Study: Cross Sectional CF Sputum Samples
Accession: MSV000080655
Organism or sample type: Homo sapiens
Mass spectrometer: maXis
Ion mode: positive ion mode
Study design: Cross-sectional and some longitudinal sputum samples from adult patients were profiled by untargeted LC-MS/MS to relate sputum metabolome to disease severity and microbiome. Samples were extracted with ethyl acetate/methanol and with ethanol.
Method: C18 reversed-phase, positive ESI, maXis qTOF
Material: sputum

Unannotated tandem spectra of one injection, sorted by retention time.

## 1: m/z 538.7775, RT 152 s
mass|INTENSITY %
538.7748|23
531.2610|14
530.7709|14
510.2631|14
474.7638|15
462.7389|12
462.2357|27
461.7346|32
413.2387|21
413.2064|13
352.2072|12
349.1923|13
340.1700|12
297.7178|19
245.1348|31
216.2235|13
168.1232|13
161.0214|12
155.0819|100
147.0747|13
127.0868|41
98.0302|13

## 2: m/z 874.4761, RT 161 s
mass|INTENSITY %
874.4756|100
732.3497|13
720.4027|23
631.3554|40
576.1245|17
572.0997|14
535.2272|16
517.1295|14
504.2904|14
478.2764|14
477.2785|43
406.2132|16
380.2382|16
373.2170|14
367.1929|13
363.1624|15
360.7080|18
274.1030|14
200.1330|13
186.0746|17
129.0999|14
99.9268|14

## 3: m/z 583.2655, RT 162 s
mass|INTENSITY %
567.2554|12
560.2369|15
510.7437|14
509.1546|13
508.2468|19
434.2169|17
410.1290|13
380.1965|12
363.0639|13
298.0987|16
246.1441|13
245.1348|20
244.1277|100
230.1441|13
227.1041|15
212.0755|14
206.0851|13
204.0841|25
155.0827|33
128.0945|12
127.0891|29
127.0616|13

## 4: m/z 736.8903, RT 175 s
mass|INTENSITY %
735.3602|15
698.9818|13
674.2145|21
612.2696|21
516.2034|13
489.0862|15
468.2246|15
331.1602|20
284.1426|13
266.1121|13
252.1326|51
245.1260|15
244.1321|88
229.1530|14
185.0918|15
183.0770|14
167.0733|13
156.0855|13
155.0812|71
138.0567|16
129.0975|15
127.0860|100

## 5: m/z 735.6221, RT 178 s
mass|INTENSITY %
732.7855|14
718.2430|13
659.9565|13
530.0567|14
475.1061|16
464.2197|14
420.2227|15
397.0505|14
350.1891|12
349.1829|22
331.1580|77
295.1748|16
283.1671|22
252.1346|26
245.1357|15
244.1277|100
226.1169|17
224.1392|15
155.0823|21
147.0744|21
127.0886|33
84.0430|14

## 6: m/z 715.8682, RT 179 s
mass|INTENSITY %
707.9817|15
665.3449|13
658.7723|12
645.0127|15
627.3489|16
584.5529|12
522.0641|12
495.1825|13
376.1915|15
360.1608|14
288.1373|13
245.1293|23
244.1278|100
231.0860|12
227.0993|14
204.0838|16
203.1040|15
157.0979|12
155.0837|18
116.0732|13
108.0769|16
98.0539|12

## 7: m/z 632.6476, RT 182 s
mass|INTENSITY %
612.2936|18
574.6841|18
572.1183|19
530.6019|17
526.2691|20
516.2479|22
498.2346|19
451.3156|17
438.2065|17
359.0221|18
353.1516|18
331.1636|59
326.1453|19
307.9152|17
286.8125|17
269.1068|18
252.1294|28
244.1286|100
229.1528|32
203.0967|25
155.0810|82
127.0861|47

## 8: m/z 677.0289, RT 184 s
mass|INTENSITY %
514.7517|17
514.2485|28
507.7529|13
507.7025|14
507.2811|22
464.7367|15
464.7040|14
437.7327|15
396.7237|45
396.2237|100
363.6855|14
349.1886|18
347.6976|23
339.2059|22
323.1977|14
252.1310|13
231.0951|23
213.1205|21
195.1059|19
183.1483|15
127.0865|29
126.0528|13

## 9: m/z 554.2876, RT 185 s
mass|INTENSITY %
554.2895|100
532.1964|9
530.2629|9
505.7551|22
479.2490|10
404.7043|9
366.1729|9
358.6986|12
358.1876|9
336.1548|11
289.1607|12
281.1448|11
279.1418|10
268.1342|20
252.1150|9
241.1504|11
236.9551|9
216.1271|10
213.1235|32
159.1176|9
116.0735|18
110.0700|10

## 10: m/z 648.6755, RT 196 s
mass|INTENSITY %
648.6723|100
642.9945|18
580.6373|16
577.2366|13
516.1984|14
499.1873|13
490.9120|13
483.9295|14
475.5263|16
422.7446|14
410.2416|14
399.1564|13
320.1882|13
318.1900|13
301.2024|13
283.1648|15
217.1217|13
205.0977|15
190.0712|13
159.0949|13
157.0978|13
84.0442|17

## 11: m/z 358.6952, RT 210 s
mass|INTENSITY %
318.1625|100
316.7364|9
305.0996|8
276.0547|11
270.1200|9
269.1166|9
261.1031|46
254.1548|10
231.1251|8
229.1193|10
219.0504|15
209.8288|9
201.1234|36
185.0889|8
184.0966|8
171.0795|9
167.0793|14
158.8091|10
156.1019|15
155.1133|8
143.1192|11
86.0971|14

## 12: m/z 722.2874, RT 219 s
mass|INTENSITY %
717.4066|18
586.3131|17
585.2306|17
545.9221|18
524.2402|32
500.7654|18
468.0738|18
412.1549|23
411.1540|30
393.1780|19
373.1065|23
372.0988|86
281.1013|18
279.0955|19
251.0977|18
248.0877|100
232.0699|17
157.1153|17
136.0795|22
133.0605|52
132.8604|17
87.0582|17

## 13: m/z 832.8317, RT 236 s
mass|INTENSITY %
784.3470|10
780.4437|8
768.0369|10
699.2539|13
655.7546|9
653.3286|10
639.2125|17
579.3588|8
539.8356|9
455.1695|13
438.2230|9
431.7470|9
375.7598|9
328.2212|10
312.1362|9
290.0738|11
230.1582|21
230.0775|8
229.1535|100
169.8130|9
167.0834|8
116.0704|17

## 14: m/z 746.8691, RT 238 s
mass|INTENSITY %
591.4216|48
589.2963|23
573.4268|21
557.3936|19
544.1815|21
331.6575|23
314.1626|22
287.1493|18
274.0865|21
230.1198|20
223.1116|24
215.1082|19
206.1050|19
205.0960|33
201.1216|20
188.0673|100
184.1625|19
183.1737|20
173.1037|25
159.0921|19
143.1169|19
116.1068|19

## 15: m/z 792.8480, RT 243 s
mass|INTENSITY %
773.3351|10
729.7004|11
699.2422|14
659.8445|8
559.2327|17
557.7744|9
512.1151|8
432.4129|8
417.2412|8
416.2267|8
355.1272|9
342.0889|9
341.1850|8
325.1842|8
300.1617|9
258.1371|9
245.0788|8
233.1911|8
230.1592|18
229.1544|100
229.1202|9
136.0762|13

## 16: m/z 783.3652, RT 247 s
mass|INTENSITY %
580.2670|17
579.2822|18
552.3008|17
551.2830|31
527.2958|19
467.1873|25
466.1920|49
416.2389|38
415.2751|25
415.2322|100
400.2295|16
370.1480|16
369.1416|78
352.1325|20
324.2311|16
277.1557|15
254.1156|16
217.1240|16
211.1441|69
183.1509|51
104.0541|17
84.0430|17

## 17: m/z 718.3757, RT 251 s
mass|INTENSITY %
685.5236|16
676.3421|14
667.0222|17
659.8641|19
653.8725|15
585.2994|29
416.1977|17
401.2401|15
371.2224|15
344.1357|17
323.1752|29
264.1412|65
263.1378|100
263.0787|16
233.0966|15
228.1368|17
200.1373|15
199.1779|14
172.1603|15
118.0836|14
116.0854|16
110.0719|14

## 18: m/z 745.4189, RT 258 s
mass|INTENSITY %
745.4240|100
741.3880|14
727.8857|10
684.0361|10
614.3304|13
605.1380|13
603.1786|11
576.3438|11
575.6616|10
512.3126|10
448.2591|19
446.2500|19
339.2079|17
315.1641|15
300.1647|10
279.1349|13
273.1855|14
235.1042|11
212.0954|12
205.0846|10
187.1065|11
86.0982|12

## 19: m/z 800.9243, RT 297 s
mass|INTENSITY %
668.3692|14
655.3683|11
622.8012|10
575.8239|10
560.7592|10
551.3466|10
508.2130|10
488.2623|12
486.2384|31
464.7209|13
459.2411|14
458.2475|12
450.6952|12
440.2273|10
438.2348|11
373.1578|17
352.9612|11
342.2492|11
233.1575|10
230.1577|28
229.1531|100
184.0762|10

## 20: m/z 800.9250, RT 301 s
mass|INTENSITY %
704.3381|9
682.3591|8
583.2816|5
508.2162|5
487.2384|4
486.2332|13
459.2429|8
458.2437|15
373.1514|11
342.2400|6
339.1622|6
327.1316|5
230.1550|17
229.1534|100
203.0005|4
169.1330|9
66.0359|4

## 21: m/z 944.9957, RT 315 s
mass|INTENSITY %
944.9871|100
867.8768|42
835.9316|59
762.7959|39
736.9614|38
735.9257|40
735.1385|41
733.0756|40
717.3531|38
701.9853|45
636.1722|58
633.2575|47
627.8066|59
576.8019|51
470.2350|42
319.1503|47
316.1953|42
297.2068|65
292.1054|48
227.1081|43
215.0965|75
176.0320|42

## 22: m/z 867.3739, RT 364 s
mass|INTENSITY %
691.7421|6
690.6550|7
602.9736|5
571.7239|6
543.2638|7
480.7642|6
456.8352|6
456.1684|10
455.1683|15
454.1718|40
453.1686|100
453.0488|6
451.8606|6
438.1963|9
437.1977|11
431.9745|5
431.4416|7
255.8741|5
175.0467|8
145.0927|6
102.0543|6
86.0983|10

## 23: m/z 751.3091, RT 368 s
mass|INTENSITY %
620.1548|5
524.8702|6
456.2024|6
439.1925|8
438.2653|5
438.1948|40
437.2917|5
437.2512|11
437.1937|100
436.8816|5
431.4087|6
387.3306|6
345.1693|7
337.1066|5
336.2020|5
303.1203|5
296.8746|5
194.7783|7
176.0555|5
172.1160|5
135.0045|5
90.1040|6

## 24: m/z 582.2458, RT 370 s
mass|INTENSITY %
513.1136|8
478.9655|10
468.0047|14
438.1972|27
437.1916|100
435.9539|8
403.1776|11
395.2855|10
393.8166|9
351.0219|11
339.8420|9
337.1015|10
322.9865|10
303.1201|8
288.0190|11
242.0709|11
241.1810|10
222.8740|11
208.9860|10
193.1723|10
165.9931|11
135.0044|9

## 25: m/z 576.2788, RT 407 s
mass|INTENSITY %
570.3655|12
537.2343|17
526.2785|12
519.3197|12
518.3779|12
518.3211|25
460.2590|17
459.2452|100
457.1838|12
373.8086|13
330.8472|13
317.2038|14
313.2678|19
270.0176|13
265.1724|13
244.1291|12
239.9910|14
160.0794|11
150.0162|16
146.9858|11
105.1180|12
104.1071|25

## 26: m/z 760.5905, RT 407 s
mass|INTENSITY %
758.5721|9
757.5512|15
668.5073|9
646.1542|8
627.1099|9
619.1306|9
544.3255|11
519.3248|12
518.3187|12
496.3535|10
437.9197|12
359.8665|9
343.2147|9
327.1622|9
274.0898|9
256.8131|9
186.0775|11
185.0782|11
184.0730|100
146.9810|9
127.1445|10
86.0946|9

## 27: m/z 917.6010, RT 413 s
mass|INTENSITY %
852.4781|42
738.0853|36
650.8271|36
504.3488|37
482.3510|38
482.2649|100
481.3186|35
481.1048|37
463.2397|36
462.2852|39
460.2893|42
439.3123|34
438.3361|44
438.3031|55
379.2013|37
339.2963|69
338.1223|47
291.1858|36
247.0171|37
201.1271|42
194.0439|36
140.0704|42

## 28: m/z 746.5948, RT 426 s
mass|INTENSITY %
746.5987|18
609.5668|9
607.5637|10
605.5511|12
580.9679|10
578.5269|10
556.8775|11
526.9078|11
432.6854|9
413.2831|10
412.0272|11
409.7948|10
392.0435|14
361.2820|11
357.9984|12
336.1946|9
332.1066|11
300.9438|9
184.0724|100
163.1447|10
135.0207|11
104.1109|14

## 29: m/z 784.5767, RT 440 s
mass|INTENSITY %
782.5753|6
723.4948|7
706.3105|7
609.2131|8
603.5330|12
571.2198|7
526.2859|10
505.3033|6
504.0132|8
497.8555|6
455.1836|6
448.3388|6
288.9508|6
260.9485|7
246.1146|7
230.9709|6
185.0763|11
184.0734|100
123.1241|9
112.0937|9
86.0982|9
72.0873|8

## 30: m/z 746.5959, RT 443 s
mass|INTENSITY %
630.1745|8
606.5439|13
605.5488|20
604.5468|8
594.9362|9
550.9448|9
526.2899|8
438.8766|9
387.2873|10
386.7242|10
356.9083|8
313.2822|10
293.9974|9
185.0791|18
184.0725|100
183.9736|12
159.1149|9
152.0070|10
135.0044|11
123.1152|10
81.0682|10
77.0684|8

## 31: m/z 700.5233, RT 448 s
mass|INTENSITY %
638.3651|12
504.3659|17
470.0496|13
417.0254|14
359.0296|11
339.3181|11
338.2680|16
337.3369|14
337.2732|13
331.9688|11
286.9977|16
286.8495|14
284.3065|15
184.0711|100
177.0697|17
173.0168|13
162.9593|13
126.0061|13
125.0036|11
121.1010|12
93.0716|14
74.9816|12

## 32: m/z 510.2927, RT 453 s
mass|INTENSITY %
510.2921|24
453.6794|13
452.2578|12
450.2462|14
450.2344|23
449.2379|100
394.0810|14
385.0257|15
365.1259|13
365.0740|11
362.7910|13
344.1100|13
293.2924|13
291.9831|13
274.9427|12
252.2145|14
177.0829|13
167.9784|41
124.9347|15
122.0325|15
113.9216|14
104.1048|14

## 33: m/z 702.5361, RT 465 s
mass|INTENSITY %
508.9342|4
411.0026|5
371.0576|5
349.8158|5
345.2354|4
342.1324|4
339.2935|10
338.2661|4
337.2760|15
288.7447|4
264.2665|5
253.0644|5
196.8700|5
185.0755|6
184.0731|100
183.9061|4
151.1406|5
133.0857|11
125.0039|5
123.1196|5
107.0912|4
70.0578|4

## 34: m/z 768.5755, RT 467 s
mass|INTENSITY %
710.5183|16
709.5084|12
707.4785|11
685.2476|14
581.4950|15
578.5168|11
573.4692|10
544.1348|10
458.7701|10
437.0128|10
270.9752|11
264.2794|12
243.1174|11
226.9613|12
207.0420|14
185.0739|13
184.0747|100
164.0090|10
162.0597|13
146.9843|12
85.1179|10
63.0528|16

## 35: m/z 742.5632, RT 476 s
mass|INTENSITY %
605.5402|15
604.5349|13
586.8958|10
585.2354|12
580.9680|16
546.4888|11
443.0178|11
414.8203|10
361.9284|12
346.0451|12
338.1695|13
321.3062|11
308.8718|9
296.9979|11
274.8802|13
226.9944|12
224.0123|22
185.0725|12
184.0736|100
134.9999|10
126.0285|13
109.0981|12

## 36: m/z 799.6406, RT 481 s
mass|INTENSITY %
796.6326|11
795.5894|14
756.5558|10
735.4140|10
728.5674|11
591.5863|13
576.5637|11
474.7986|11
416.2954|11
364.9413|11
337.0921|13
324.8114|14
314.0148|11
311.9013|12
195.0087|15
185.8877|12
185.0805|11
184.0734|100
148.9566|12
145.9969|12
125.0018|15
102.9580|14

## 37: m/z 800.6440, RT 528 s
mass|INTENSITY %
798.6362|8
773.0757|6
723.4842|8
653.4817|6
603.5891|6
491.1721|6
462.2516|5
459.2476|5
456.0666|5
366.1347|6
341.3077|7
195.0037|9
186.0748|5
185.0780|11
184.0733|100
176.0714|6
167.9763|6
155.0070|7
145.1622|6
124.0546|6
120.0141|6
87.0991|5

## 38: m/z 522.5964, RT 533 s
mass|INTENSITY %
522.5925|100
516.5510|9
515.7109|10
382.3314|7
381.2981|8
376.2570|10
359.3840|8
359.1089|9
337.1087|11
323.1582|8
295.0996|8
269.9947|11
266.1022|7
228.0079|11
226.9315|8
155.0119|10
148.0892|8
140.1432|9
140.0585|7
135.0022|8
133.0897|14
130.1024|12

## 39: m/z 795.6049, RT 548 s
mass|INTENSITY %
795.6119|5
782.5688|5
738.5496|7
736.5283|8
735.5229|14
733.5333|5
625.5324|5
607.5573|10
606.5476|8
590.5734|9
439.2516|5
402.0569|5
352.7557|6
297.1177|5
274.1029|5
265.2531|7
216.1035|5
185.0763|9
184.0731|100
166.1648|5
146.9787|7
125.0017|6

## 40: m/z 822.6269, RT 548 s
mass|INTENSITY %
820.6165|10
765.5821|8
763.5374|8
761.5345|13
759.5252|8
756.5427|18
639.5511|8
620.5853|7
616.5887|8
433.7859|7
423.3438|15
406.3092|10
264.2602|9
250.2547|7
216.9255|9
190.0164|9
185.0746|15
184.0741|100
160.9658|8
146.9838|24
125.0066|9
97.0505|7

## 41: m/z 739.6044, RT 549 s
mass|INTENSITY %
736.5514|8
735.5702|6
683.4650|6
629.2869|6
598.5494|8
537.5209|6
521.1512|6
460.9274|6
385.2307|18
382.2992|35
381.6746|6
381.2971|100
373.4434|6
310.8383|6
268.1001|6
261.1606|6
247.9769|6
185.0745|5
184.7780|6
184.0741|50
173.1163|6
128.0449|6

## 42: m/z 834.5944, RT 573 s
mass|INTENSITY %
747.4846|19
745.4684|19
654.5223|19
651.6013|15
649.5197|19
589.5558|17
569.8088|17
511.3042|16
494.4798|20
493.4772|27
492.4736|100
449.9560|15
277.1684|16
264.3194|19
264.2668|51
236.2334|16
216.9104|15
207.9979|24
187.0790|15
184.0720|33
146.9821|20
70.9357|16

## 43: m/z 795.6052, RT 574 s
mass|INTENSITY %
795.5964|13
793.5814|6
792.5933|5
736.5262|5
735.5253|7
733.4994|11
626.5265|7
610.5332|5
608.5605|7
607.5486|5
606.5570|10
605.5472|8
589.5659|5
588.5381|6
339.2882|8
274.0924|5
194.9982|5
185.0748|16
184.0730|100
146.9798|10
134.9997|5
97.1033|6

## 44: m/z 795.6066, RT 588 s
mass|INTENSITY %
793.5613|8
734.5143|11
733.5099|12
728.5142|5
653.5416|7
606.5508|11
605.5505|7
587.5327|5
565.0941|5
393.2927|5
366.1616|5
362.2768|5
339.2941|6
323.1620|5
195.0088|5
185.0765|12
184.0741|100
173.0799|5
146.9820|7
133.0852|6
125.0015|5
97.1035|7

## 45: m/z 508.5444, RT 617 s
mass|INTENSITY %
508.5447|100
441.2973|15
410.2495|12
382.1834|18
381.3212|18
325.3200|13
321.1813|13
286.3077|12
285.2995|16
284.2976|13
256.2749|13
254.2866|12
244.8501|13
237.9994|12
184.8877|29
179.0858|12
165.0520|17
162.0800|17
122.0171|13
107.9651|17
96.0933|15
88.0757|13

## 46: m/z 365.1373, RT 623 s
mass|INTENSITY %
348.2005|38
307.2213|36
294.1372|43
285.2928|55
246.1084|53
216.9284|44
214.1384|99
198.0768|38
184.8981|94
184.8900|54
184.8828|70
173.0744|57
158.1535|70
158.0735|46
151.0136|54
137.0819|30
123.0403|70
85.1014|100
80.9484|40

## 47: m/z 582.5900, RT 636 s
mass|INTENSITY %
578.6214|13
537.5731|14
537.5338|32
348.1703|12
345.0910|11
310.3438|11
300.3065|30
299.3052|67
284.2938|12
283.2815|14
282.3253|13
282.2777|100
282.2251|13
281.2952|23
271.2826|12
263.8624|17
241.2486|15
184.8994|15
176.0653|13
174.9070|15
164.9189|15
151.0061|15

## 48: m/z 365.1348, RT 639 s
mass|INTENSITY %
363.3218|97
347.1594|72
336.3772|81
288.0565|83
282.3226|90
260.0056|55
241.1165|57
226.9557|66
214.0107|88
185.9014|100
184.8864|97
167.0759|95
162.0473|84
158.9596|78
151.0749|88

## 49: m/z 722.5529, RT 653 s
mass|INTENSITY %
722.5530|100
666.1440|10
429.1607|11
406.8739|11
366.9486|10
348.2855|10
342.0551|9
327.1761|10
270.2230|10
255.0128|12
254.0645|10
233.0282|17
226.9552|10
216.9236|15
189.0310|10
184.0756|17
176.0631|9
175.0491|11
168.0379|11
104.0114|10
91.0195|10
87.0470|13

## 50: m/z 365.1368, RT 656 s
mass|INTENSITY %
363.1817|25
338.2211|50
331.2273|45
298.3152|43
293.0750|40
265.0820|58
261.2477|47
259.8423|29
252.1329|49
240.1268|49
226.9557|54
195.9622|40
190.1318|54
184.8864|57
175.0969|61
163.0002|100
162.1233|71
160.0418|54
158.9698|50

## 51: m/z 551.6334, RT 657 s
mass|INTENSITY %
551.6276|100
483.2908|40
437.2413|25
428.0332|25
410.2372|25
383.1943|24
380.0565|25
314.0602|23
295.2666|28
270.3113|25
261.1347|24
219.9321|26
214.0597|26
213.0546|28
204.1574|27
190.0224|27
177.0140|31
168.0420|27
162.0495|23
154.0455|30
145.9391|33
140.9136|24

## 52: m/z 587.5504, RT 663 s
mass|INTENSITY %
587.5533|100
497.8617|14
415.2506|11
352.2007|13
323.0482|12
305.3089|12
253.9387|11
233.0276|11
230.9868|12
230.1567|12
230.0150|12
226.9537|24
216.9208|28
213.0844|12
204.9799|13
200.9696|11
196.8735|11
196.8539|14
162.0532|12
161.0188|12
101.9723|11
90.9800|15

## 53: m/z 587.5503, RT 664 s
mass|INTENSITY %
587.5497|100
585.6893|9
460.3231|9
423.2120|9
371.2314|11
348.2239|14
345.7652|10
341.9830|9
332.9704|9
328.9922|10
313.0125|10
287.9492|10
264.9174|10
264.8527|9
255.0965|12
226.9493|10
222.0209|10
216.9175|15
213.0293|9
192.0722|9
162.0509|9
158.9638|12

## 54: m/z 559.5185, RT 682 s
mass|INTENSITY %
559.5167|100
418.8592|14
393.2062|13
381.1279|13
369.1006|13
339.2859|14
284.9309|12
263.9602|15
233.0213|14
230.9896|13
226.9496|26
216.9268|16
202.9894|14
191.0320|13
191.0100|14
189.0173|16
168.0333|13
162.9966|15
158.9647|14
157.0956|12
130.0958|14
124.0858|16

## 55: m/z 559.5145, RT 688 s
mass|INTENSITY %
559.5151|100
557.5856|11
522.5632|11
419.8677|13
295.8910|12
286.1966|15
263.2334|11
245.9524|15
242.9128|15
226.9528|24
222.9214|13
217.0483|11
210.0534|11
208.8910|12
203.0654|13
190.0148|11
184.8849|15
176.0641|19
158.9658|22
152.1393|11
148.0068|14
104.0115|13

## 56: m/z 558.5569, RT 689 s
mass|INTENSITY %
558.5573|100
523.2822|19
389.9119|21
372.8293|21
354.8933|20
289.9150|20
283.3188|17
274.8837|17
268.0157|19
265.1498|19
259.0800|21
253.9351|22
226.9492|52
219.1300|17
218.9219|31
216.9290|33
206.9136|18
174.2141|18
172.0290|20
162.9925|19
158.9660|18
80.9467|23

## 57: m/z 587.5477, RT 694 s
mass|INTENSITY %
587.5474|100
543.4630|10
489.0814|10
373.0018|11
347.1997|10
330.8471|12
316.1919|13
298.0162|11
284.2932|10
271.1227|12
258.9647|10
246.0648|12
234.9609|10
226.9522|13
219.9251|10
218.9163|11
206.8934|14
158.9871|12
158.9637|19
154.0826|11
151.0063|10
107.9653|12

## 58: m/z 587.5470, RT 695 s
mass|INTENSITY %
587.5467|100
585.2922|16
566.4308|16
475.3148|21
351.2075|14
346.8845|15
332.8927|17
331.9540|16
314.0072|15
255.0572|14
254.8953|14
226.9516|25
188.0237|14
185.8819|14
184.8886|26
171.0247|14
154.0948|14
152.9642|14
148.0043|14
135.0020|14
132.9794|17
120.0095|16

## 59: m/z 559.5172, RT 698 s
mass|INTENSITY %
559.5176|100
501.0780|11
493.5286|12
492.2223|12
484.7488|11
366.2268|13
317.1726|11
297.1459|12
287.0995|14
233.0245|21
217.0871|11
216.9263|24
204.0843|12
202.0306|16
176.0674|16
168.0463|11
162.0475|10
158.9646|46
148.0047|14
147.0174|16
90.9743|21
87.9771|15

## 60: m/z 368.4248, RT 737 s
mass|INTENSITY %
368.4212|100
357.7320|15
324.3244|10
298.1849|7
296.1767|14
282.1492|9
265.1371|6
242.0962|8
197.0797|7
195.9622|13
189.1080|9
184.9108|9
184.8919|9
183.0638|9
162.9977|8
154.1298|9
149.1315|11
147.0896|8
134.0157|8
95.0848|19
90.9818|15

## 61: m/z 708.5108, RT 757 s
mass|INTENSITY %
665.4556|14
664.4538|33
663.4496|59
609.3889|16
608.3969|27
607.3909|100
552.3322|22
551.3312|83
496.2699|24
495.2643|57
439.2108|10
389.0502|10
339.1640|11
328.0042|11
298.9746|11
291.9766|9
276.9342|11
226.9533|10
206.8393|12
202.1093|10
195.0725|10
176.0608|9

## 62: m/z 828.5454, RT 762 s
mass|INTENSITY %
556.8536|6
445.8294|6
423.9510|7
397.1332|6
362.9954|6
358.8525|7
352.8958|6
264.8647|7
226.9503|14
216.9184|6
184.0830|6
169.0781|7
167.1255|12
167.0994|18
166.0974|100
165.1132|34
164.1180|6
163.1217|6
163.1022|8
148.0832|7
124.0843|6
101.0906|6

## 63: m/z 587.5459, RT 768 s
mass|INTENSITY %
587.5443|100
298.0226|15
290.3477|14
269.2430|14
247.2007|13
244.8062|13
242.9312|13
235.9549|13
216.9230|29
200.8645|13
190.0227|12
171.9671|13
168.0919|14
162.0494|13
158.9639|21
147.0144|23
134.9996|12
122.9850|14
111.9778|13
104.0114|13
87.9749|12
51.9072|15

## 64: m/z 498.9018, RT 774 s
mass|INTENSITY %
496.5546|16
369.1759|12
315.0192|11
301.0918|14
294.9431|10
289.0251|11
270.9818|14
264.8582|12
260.0565|11
255.1463|11
230.9980|11
226.9510|100
210.0563|10
192.9071|10
185.8820|12
177.9675|12
176.0650|23
163.0022|15
158.9655|25
135.0067|11
105.0062|15
90.9767|15

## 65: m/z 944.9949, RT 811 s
mass|INTENSITY %
944.9971|100
921.9748|35
841.7580|25
829.6383|30
796.6375|35
768.6542|24
754.8884|24
732.1447|31
719.6229|34
664.3500|40
637.5467|27
499.2582|25
499.1738|34
489.7805|37
478.7480|25
439.3307|27
361.1722|27
355.1566|27
288.9171|39
167.0346|31
86.0982|35
85.0280|40
